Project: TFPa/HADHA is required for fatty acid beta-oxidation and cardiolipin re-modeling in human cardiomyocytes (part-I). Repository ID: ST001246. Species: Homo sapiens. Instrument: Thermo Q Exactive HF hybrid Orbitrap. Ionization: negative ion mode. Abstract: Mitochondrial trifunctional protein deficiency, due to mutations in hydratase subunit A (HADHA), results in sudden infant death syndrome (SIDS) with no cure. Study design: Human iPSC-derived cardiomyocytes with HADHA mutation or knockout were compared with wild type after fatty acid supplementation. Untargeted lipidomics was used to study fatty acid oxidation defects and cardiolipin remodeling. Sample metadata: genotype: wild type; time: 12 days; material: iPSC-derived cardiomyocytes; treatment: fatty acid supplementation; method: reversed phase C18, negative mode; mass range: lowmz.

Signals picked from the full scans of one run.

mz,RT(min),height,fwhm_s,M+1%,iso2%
934.730,10.08,1.2e5,3,-,-
212.021,10.09,6.2e5,2,-,-
171.102,10.09,1.4e5,5,-,-
160.978,10.10,1.5e5,2,-,-
212.130,10.11,7.8e5,12,-,-
212.052,10.11,1.5e5,9,-,-
226.963,10.12,1.2e5,5,-,-
112.984,10.13,1.2e6,3,-,-
212.927,10.13,1.8e5,9,-,-
211.227,10.13,1.6e5,10,-,-
118.968,10.13,1.6e5,19,-,-
160.979,10.14,1.7e5,2,-,-
877.664,10.14,1.3e5,7,-,-
919.712,10.14,1.2e5,6,-,-
212.100,10.15,1.3e5,15,-,-
211.230,10.15,1.3e5,2,-,-
178.061,10.15,1.2e5,3,-,-
118.040,10.16,4.4e5,139,-,-
145.051,10.17,1.6e5,10,-,-
215.899,10.18,1.3e5,18,-,-
150.001,10.19,2.1e5,45,-,-
493.359,10.20,2.1e5,7,24,-
156.056,10.20,1.4e5,9,-,-
578.417,10.20,1.3e5,4,-,-
139.006,10.21,5.7e5,9,-,-
141.052,10.21,3.7e5,9,-,-
915.723,10.21,1.5e5,2,38,-
873.706,10.21,1.2e5,6,-,-
258.080,10.25,1.3e5,2,-,-
116.927,10.26,9.4e5,4,-,-
185.911,10.26,2.4e5,2,-,-
122.035,10.26,1.7e5,14,-,-
311.296,10.26,1.7e5,3,-,-
778.596,10.26,1.5e5,2,-,-
370.244,10.26,1.5e5,3,-,-
140.985,10.26,1.4e5,6,-,-
340.940,10.26,1.3e5,3,-,-
208.353,10.26,1.3e5,6,-,-
391.147,10.26,1.2e5,5,-,-
403.307,10.26,1.6e5,7,-,-
270.975,10.27,1.2e5,10,-,-
197.048,10.28,1.3e5,6,-,-
243.953,10.29,1.1e6,10,-,-
805.624,10.29,1.3e5,3,-,-
244.953,10.30,1.3e5,3,-,-
431.192,10.30,1.2e5,5,-,-
141.018,10.31,1.8e5,3,-,-
111.019,10.31,1.4e5,3,-,-
391.430,10.31,1.2e5,4,-,-
141.052,10.31,3.7e5,6,-,-
279.233,10.31,2.4e5,6,-,-
391.319,10.31,1.9e5,12,-,-
269.212,10.31,1.6e5,3,-,-
135.035,10.31,1.6e5,43,-,-
217.003,10.32,9.4e5,274,-,-
212.021,10.32,5.6e5,5,-,-
507.375,10.32,5.1e5,25,-,-
201.025,10.32,4.1e5,222,-,-
298.130,10.32,3.7e5,21,-,-
383.175,10.32,2.6e5,20,-,-
102.956,10.32,2.6e5,10,-,-
465.326,10.32,2.1e5,4,-,-
417.322,10.32,2.0e5,11,-,-
128.003,10.32,2.0e5,26,-,-
144.027,10.32,2.0e5,4,-,-
777.593,10.32,1.9e5,7,-,-
389.291,10.32,1.7e5,11,-,-
178.061,10.32,1.6e5,2,-,-
321.155,10.32,1.5e5,3,-,-
672.416,10.32,1.4e5,9,-,-
139.006,10.33,5.4e5,4,-,-
359.154,10.33,3.2e5,26,-,-
363.258,10.33,2.1e5,17,-,-
157.970,10.33,2.0e5,8,-,-
891.724,10.33,1.9e5,4,-,-
185.046,10.33,1.7e5,3,-,-
117.008,10.33,1.5e5,3,-,-
116.933,10.33,1.4e5,3,-,-
305.161,10.33,1.3e5,3,-,-
166.993,10.33,1.3e5,6,-,-
231.052,10.33,1.2e5,9,-,-
212.927,10.33,1.9e5,4,-,-
211.227,10.34,1.5e5,4,-,-
156.990,10.34,1.5e5,4,-,-
215.896,10.35,1.2e5,7,-,-
323.221,10.35,1.2e5,7,-,-
119.946,10.36,8.7e5,31,-,-
212.017,10.36,7.8e5,35,-,-
144.027,10.36,2.6e5,6,-,-
117.008,10.36,1.6e5,2,-,-
365.267,10.36,1.5e5,10,-,-
285.271,10.36,1.4e5,4,-,-
117.045,10.36,1.2e5,3,-,-
248.960,10.36,1.2e5,6,-,-
101.980,10.36,1.2e5,3,-,-
892.727,10.36,1.2e5,4,-,-
174.954,10.37,2.2e5,60,-,-
330.964,10.37,1.6e5,8,-,-
333.155,10.37,1.3e5,8,-,-
917.738,10.37,2.5e5,4,44,-
256.083,10.37,1.4e5,12,-,-
258.252,10.38,1.6e5,17,-,-
212.130,10.39,7.8e5,7,-,-
171.102,10.39,1.5e5,16,-,-
202.987,10.40,6.9e5,198,-,-
331.267,10.40,6.3e5,103,-,-
619.462,10.40,3.7e5,7,-,-
577.415,10.40,3.2e5,41,-,-
508.376,10.40,1.9e5,4,-,-
705.553,10.40,1.6e5,3,-,-
391.430,10.40,1.4e5,11,-,-
831.659,10.40,1.4e5,5,-,-
445.354,10.40,1.4e5,3,-,-
253.217,10.40,1.2e5,11,-,-
1001.808,10.40,1.2e5,4,-,-
892.682,10.41,2.2e5,11,53,-
341.128,10.41,1.7e5,5,-,-
269.213,10.41,1.6e5,10,-,-
244.953,10.41,1.5e5,2,-,-
243.953,10.42,1.1e6,14,-,-
212.015,10.42,5.8e5,6,-,-
115.075,10.42,1.6e5,3,-,-
294.179,10.43,1.7e5,9,-,-
337.236,10.43,1.3e5,4,-,-
104.953,10.43,1.2e5,3,-,-
266.963,10.44,1.4e5,3,-,-
101.933,10.45,1.1e6,24,-,-
116.933,10.45,1.3e5,15,-,-
605.447,10.45,1.3e5,6,-,-
171.067,10.47,1.2e5,2,-,-
208.351,10.48,1.4e5,14,-,-
116.927,10.49,1.2e6,20,-,-
158.938,10.49,2.2e5,3,-,-
140.985,10.49,1.4e5,7,-,-
877.665,10.50,1.6e5,8,68,-
212.051,10.50,1.3e5,6,-,-
212.133,10.50,6.7e5,8,-,-
493.359,10.50,2.1e5,19,46,-
244.953,10.50,1.5e5,6,-,-
128.034,10.50,1.5e5,3,-,-
805.625,10.50,1.3e5,2,-,-
820.644,10.51,2.1e5,3,-,-
185.911,10.51,2.0e5,11,-,-
934.730,10.51,1.8e5,6,-,-
212.019,10.52,7.9e5,9,-,-
212.056,10.53,2.1e5,9,-,-
943.754,10.53,1.3e5,4,79,69
369.159,10.55,1.4e5,9,-,-
212.927,10.56,2.0e5,5,-,-
211.228,10.56,1.8e5,6,-,-
116.920,10.57,2.6e5,17,-,-
208.353,10.57,1.3e5,6,-,-
212.129,10.59,7.4e5,7,-,-
220.020,10.59,1.7e5,16,-,-
216.934,10.60,1.8e5,15,-,-
369.159,10.60,1.5e5,4,-,-
403.307,10.60,1.4e5,7,-,-
114.935,10.61,2.7e5,17,-,-
370.244,10.61,1.5e5,8,-,-
263.950,10.61,1.2e5,6,-,-
340.940,10.63,2.4e5,5,-,-
158.938,10.63,2.3e5,4,-,-
160.978,10.63,1.9e5,2,-,-
240.978,10.63,1.6e5,7,-,-
256.083,10.64,1.6e5,15,-,-
285.271,10.64,1.4e5,3,-,-
212.133,10.65,7.7e5,3,-,-
211.228,10.65,1.9e5,3,-,-
212.926,10.65,1.9e5,3,-,-
144.027,10.66,1.9e5,5,-,-
943.753,10.67,1.8e5,4,79,32
159.985,10.67,1.4e5,3,-,-
277.028,10.68,2.2e5,9,-,-
145.051,10.68,1.5e5,3,-,-
140.985,10.68,1.4e5,7,-,-
137.034,10.68,1.3e5,5,-,-
419.229,10.68,1.2e5,5,-,-
119.946,10.69,8.4e5,35,-,-
212.017,10.69,7.9e5,8,-,-
127.037,10.69,4.2e5,14,-,-
129.975,10.69,3.4e5,68,-,-
465.326,10.69,2.6e5,13,-,-
337.236,10.69,2.3e5,7,-,-
323.220,10.69,2.0e5,6,-,-
391.319,10.69,1.8e5,4,-,-
231.052,10.69,1.7e5,6,-,-
122.035,10.69,1.7e5,15,-,-
351.252,10.69,1.5e5,5,-,-
453.234,10.69,1.4e5,3,-,-
508.376,10.69,1.3e5,11,-,-
391.145,10.69,1.3e5,4,-,-
407.192,10.69,1.3e5,7,-,-
240.106,10.69,1.2e5,8,-,-
273.134,10.69,1.2e5,7,-,-
212.134,10.70,6.4e5,2,-,-
164.046,10.70,2.8e5,14,-,-
893.739,10.70,2.4e5,5,-,-
920.758,10.70,1.7e5,5,-,-
380.273,10.70,1.5e5,6,-,-
172.957,10.70,1.5e5,10,-,-
282.252,10.70,1.4e5,4,-,-
180.972,10.70,1.3e5,3,-,-
867.723,10.70,1.3e5,3,-,-
313.192,10.70,1.2e5,4,-,-
262.976,10.71,5.6e5,9,-,-
155.070,10.71,2.6e5,13,-,-
215.092,10.71,1.3e5,4,-,-
141.052,10.71,4.5e5,4,-,-
358.995,10.71,2.4e5,7,-,-
294.179,10.71,1.7e5,10,-,-
185.046,10.71,1.6e5,8,-,-
129.055,10.71,1.2e5,5,-,-
212.130,10.72,7.6e5,8,-,-
188.971,10.72,3.6e5,147,-,-
255.073,10.72,2.4e5,8,-,-
248.960,10.72,2.0e5,6,-,-
148.051,10.72,1.7e5,8,-,-
186.039,10.72,1.7e5,6,-,-
379.197,10.72,1.5e5,5,-,-
894.742,10.72,1.3e5,4,-,-
212.021,10.73,5.6e5,9,-,-
114.935,10.73,2.6e5,27,-,-
333.155,10.73,1.7e5,4,-,-
317.161,10.73,1.5e5,6,-,-
329.191,10.73,1.5e5,4,-,-
185.081,10.73,1.3e5,4,-,-
391.431,10.73,1.2e5,7,-,-
330.964,10.74,2.7e5,8,-,-
919.755,10.74,2.6e5,5,-,-
245.068,10.74,2.4e5,15,-,-
116.024,10.74,2.1e5,15,-,-
391.198,10.74,1.6e5,7,-,-
241.108,10.74,1.6e5,6,-,-
212.015,10.74,4.5e5,8,-,-
116.971,10.75,3.7e5,4,-,-
144.027,10.75,1.7e5,7,-,-
341.128,10.75,1.4e5,12,-,-
270.975,10.76,1.6e5,11,-,-
473.282,10.76,1.3e5,4,-,-
578.417,10.76,1.3e5,12,-,-
211.230,10.77,1.4e5,3,-,-
157.970,10.77,1.5e5,7,-,-
199.170,10.78,1.4e5,4,-,-
185.911,10.79,2.8e5,11,-,-
208.351,10.79,1.5e5,6,-,-
212.018,10.79,8.1e5,23,7,-
605.447,10.79,1.3e5,6,-,-
212.056,10.80,2.1e5,11,-,-
620.465,10.80,1.8e5,3,-,-
340.940,10.80,1.8e5,5,-,-
302.963,10.80,1.2e5,5,-,-
820.644,10.81,1.8e5,7,-,-
563.399,10.81,1.3e5,3,-,-
212.097,10.82,1.4e5,3,-,-
139.006,10.82,5.7e5,27,-,-
832.662,10.82,1.3e5,4,-,-
445.354,10.82,1.2e5,4,-,-
212.093,10.84,2.5e5,7,-,-
893.682,10.84,1.5e5,7,-,-
873.705,10.84,1.3e5,10,-,-
212.926,10.85,2.0e5,3,-,-
211.228,10.85,1.8e5,4,-,-
877.664,10.85,1.3e5,8,-,-
212.134,10.86,6.4e5,7,-,-
239.095,10.86,2.0e5,6,-,-
891.680,10.89,3.6e5,14,-,-
705.554,10.89,1.4e5,5,57,-
178.061,10.89,1.4e5,5,-,-
391.434,10.89,1.3e5,8,-,-
935.729,10.90,1.4e5,3,-,-
212.015,10.91,5.8e5,9,-,-
212.021,10.93,6.1e5,14,-,-
345.137,10.93,1.5e5,8,-,-
919.712,10.93,1.3e5,4,-,-
139.006,10.94,5.8e5,7,-,-
212.131,10.95,8.0e5,11,11,-
212.100,10.96,1.3e5,9,-,-
212.056,10.96,2.0e5,12,-,-
211.229,10.97,1.6e5,3,-,-
481.331,10.97,1.3e5,7,-,-
380.273,10.98,1.2e5,2,-,-
116.927,10.99,1.2e6,21,-,-
116.971,10.99,5.0e5,23,-,-
107.024,10.99,1.3e5,4,-,-
805.626,10.99,1.2e5,3,-,-
220.020,10.99,2.2e5,9,-,-
370.244,10.99,2.0e5,7,-,-
508.376,10.99,1.4e5,3,-,-
263.950,10.99,1.2e5,5,-,-
368.247,11.00,4.7e5,19,-,-
469.266,11.00,1.4e5,7,-,-
137.035,11.03,1.3e5,5,-,-
166.993,11.05,1.4e5,5,-,-
619.462,11.06,3.1e5,15,41,-
365.267,11.06,1.7e5,7,-,-
119.946,11.07,7.8e5,11,-,-
819.641,11.07,3.2e5,11,75,-
933.728,11.07,3.0e5,7,82,-
144.027,11.07,2.2e5,2,-,-
391.319,11.07,2.0e5,6,-,-
391.259,11.07,2.0e5,20,-,-
417.322,11.07,1.9e5,10,-,-
128.034,11.07,1.7e5,3,-,-
892.682,11.07,1.6e5,2,-,-
311.296,11.07,1.6e5,11,-,-
330.964,11.07,1.6e5,5,-,-
258.252,11.07,1.6e5,17,-,-
705.554,11.07,1.5e5,2,-,-
1001.809,11.07,1.5e5,2,76,-
294.180,11.07,1.5e5,6,-,-
777.593,11.07,1.4e5,7,-,-
284.991,11.07,1.4e5,10,-,-
337.236,11.07,1.3e5,3,-,-
287.114,11.07,1.2e5,3,-,-
435.341,11.07,1.2e5,3,-,-
117.008,11.07,1.2e5,2,-,-
121.943,11.08,3.2e5,8,-,-
157.970,11.08,2.1e5,7,-,-
279.233,11.08,1.7e5,7,-,-
285.271,11.08,1.7e5,3,-,-
317.161,11.08,1.4e5,6,-,-
323.221,11.08,1.3e5,6,-,-
391.429,11.08,1.3e5,10,-,-
380.273,11.08,1.2e5,10,-,-
391.312,11.08,1.2e5,6,-,-
215.896,11.09,1.4e5,14,-,-
335.051,11.09,1.3e5,5,-,-
140.985,11.09,1.4e5,10,-,-
212.926,11.10,1.7e5,4,-,-
141.052,11.11,3.8e5,11,-,-
921.770,11.11,1.8e5,2,53,-
199.170,11.11,1.3e5,2,-,-
241.108,11.11,1.3e5,9,-,-
223.984,11.11,1.2e5,5,-,-
465.326,11.12,2.3e5,6,20,-
159.066,11.12,2.0e5,13,-,-
206.943,11.12,1.2e5,3,-,-
508.376,11.12,1.7e5,2,-,-
341.128,11.12,1.7e5,7,-,-
240.106,11.12,1.5e5,6,-,-
212.097,11.12,1.4e5,16,-,-
212.129,11.13,7.3e5,8,-,-
143.990,11.13,3.4e5,101,-,-
185.911,11.13,2.3e5,12,-,-
212.927,11.13,2.1e5,10,-,-
244.953,11.13,1.4e5,4,-,-
151.039,11.14,2.3e5,17,-,-
256.083,11.14,1.9e5,11,-,-
107.024,11.14,1.5e5,4,-,-
212.059,11.15,4.0e5,98,-,-
114.935,11.15,2.5e5,28,-,-
329.191,11.15,1.4e5,5,-,-
391.145,11.15,1.3e5,8,-,-
291.044,11.15,1.6e5,5,-,-
778.597,11.16,1.6e5,7,-,-
212.056,11.17,2.1e5,6,-,-
211.227,11.17,2.0e5,6,-,-
198.059,11.17,1.6e5,8,-,-
204.940,11.17,1.3e5,4,-,-
873.707,11.17,1.2e5,4,47,-
920.713,11.18,1.3e5,2,-,-
349.242,11.18,1.3e5,3,-,-
321.156,11.18,1.2e5,6,-,-
116.933,11.19,1.7e5,3,-,-
208.350,11.19,1.5e5,6,-,-
158.938,11.20,2.3e5,10,-,-
123.055,11.22,1.2e5,3,-,-
417.322,11.23,1.7e5,6,-,-
297.244,11.23,2.1e5,6,-,-
334.951,11.23,1.3e5,3,-,-
340.940,11.24,2.1e5,7,-,-
116.024,11.24,1.5e5,13,-,-
212.132,11.25,7.8e5,15,-,-
212.020,11.26,7.6e5,7,-,-
197.048,11.26,1.8e5,5,-,-
115.075,11.26,1.5e5,4,-,-
212.135,11.26,2.9e5,3,-,-
142.040,11.26,1.3e5,5,-,-
391.319,11.27,1.7e5,12,-,-
473.282,11.27,1.2e5,5,-,-
919.712,11.28,1.6e5,6,-,-
578.416,11.28,1.3e5,1,-,-
212.129,11.29,6.9e5,4,-,-
156.980,11.29,8.2e5,27,-,-
139.006,11.29,6.0e5,22,-,-
102.931,11.29,4.3e5,24,-,-
117.918,11.29,1.2e5,7,-,-
216.934,11.30,3.0e5,25,-,-
160.979,11.30,2.1e5,20,-,-
116.927,11.32,1.2e6,2,-,-
212.093,11.32,2.4e5,45,-,-
117.927,11.32,1.7e5,14,-,-
116.971,11.32,4.6e5,19,-,-
212.053,11.32,1.6e5,4,-,-
305.023,11.32,1.4e5,13,-,-
370.244,11.34,2.1e5,21,-,-
240.978,11.34,1.9e5,17,-,-
211.228,11.36,1.8e5,2,-,-
212.926,11.36,1.6e5,6,-,-
220.020,11.36,2.4e5,19,-,-
